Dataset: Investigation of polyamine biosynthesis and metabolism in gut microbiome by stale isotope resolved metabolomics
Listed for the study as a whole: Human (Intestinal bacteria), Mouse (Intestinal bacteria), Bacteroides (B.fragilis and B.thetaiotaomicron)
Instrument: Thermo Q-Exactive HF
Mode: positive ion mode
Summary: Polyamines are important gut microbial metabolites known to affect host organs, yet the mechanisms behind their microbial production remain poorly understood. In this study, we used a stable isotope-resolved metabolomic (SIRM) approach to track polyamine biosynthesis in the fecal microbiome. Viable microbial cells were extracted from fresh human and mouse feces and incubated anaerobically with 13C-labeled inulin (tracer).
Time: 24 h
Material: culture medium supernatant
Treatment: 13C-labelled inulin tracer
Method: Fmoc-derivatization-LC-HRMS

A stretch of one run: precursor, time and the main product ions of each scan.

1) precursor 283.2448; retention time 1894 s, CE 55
[54.4544,68]
[62.3592,76]
[97.6005,100]
[125.9515,80]
[141.2467,83]
[166.8311,81]
[232.0122,85]

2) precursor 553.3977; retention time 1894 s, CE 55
[50.1465,91]
[65.8488,76]
[99.5588,90]
[136.6766,89]
[152.6886,85]
[159.8772,85]
[218.4148,90]
[261.3662,92]
[269.7831,100]
[499.3403,100]

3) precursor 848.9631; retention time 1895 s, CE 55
[80.8984,81]
[123.8646,77]
[271.2436,79]
[400.3210,100]
[433.3014,88]
[558.3970,100]

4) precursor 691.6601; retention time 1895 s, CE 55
[64.9618,80]
[67.0572,77]
[171.1083,100]
[185.2359,91]
[195.2373,84]
[619.8333,90]

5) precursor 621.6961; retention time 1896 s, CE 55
[53.0496,74]
[61.9432,70]
[73.9519,76]
[89.1018,82]
[96.1143,82]
[182.9352,77]
[520.1609,100]
[615.2770,87]

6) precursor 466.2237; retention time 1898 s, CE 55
[51.0365,91]
[51.0388,76]
[70.0127,89]
[179.1600,94]
[183.1884,94]
[203.1153,100]

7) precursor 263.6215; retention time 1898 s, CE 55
[52.7102,97]
[54.8565,88]
[84.2984,100]
[90.8784,92]
[105.4031,95]

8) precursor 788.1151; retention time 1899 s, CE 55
[62.0391,97]
[348.6740,98]
[474.9548,100]
[480.5438,99]

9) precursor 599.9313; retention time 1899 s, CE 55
[57.9515,70]
[60.9953,84]
[94.0823,80]
[537.2711,100]

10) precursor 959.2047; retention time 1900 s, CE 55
[82.5427,78]
[82.6432,75]
[126.7870,79]
[246.0489,95]
[290.6350,85]
[309.5215,100]
[764.3647,95]

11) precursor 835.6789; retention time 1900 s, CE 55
[67.0932,67]
[121.0899,80]
[191.1423,73]
[266.2574,89]
[333.7111,96]
[339.7449,79]
[344.2746,80]
[374.8487,100]

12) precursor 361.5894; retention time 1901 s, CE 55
[78.9832,100]
[121.1097,98]
[317.9397,96]
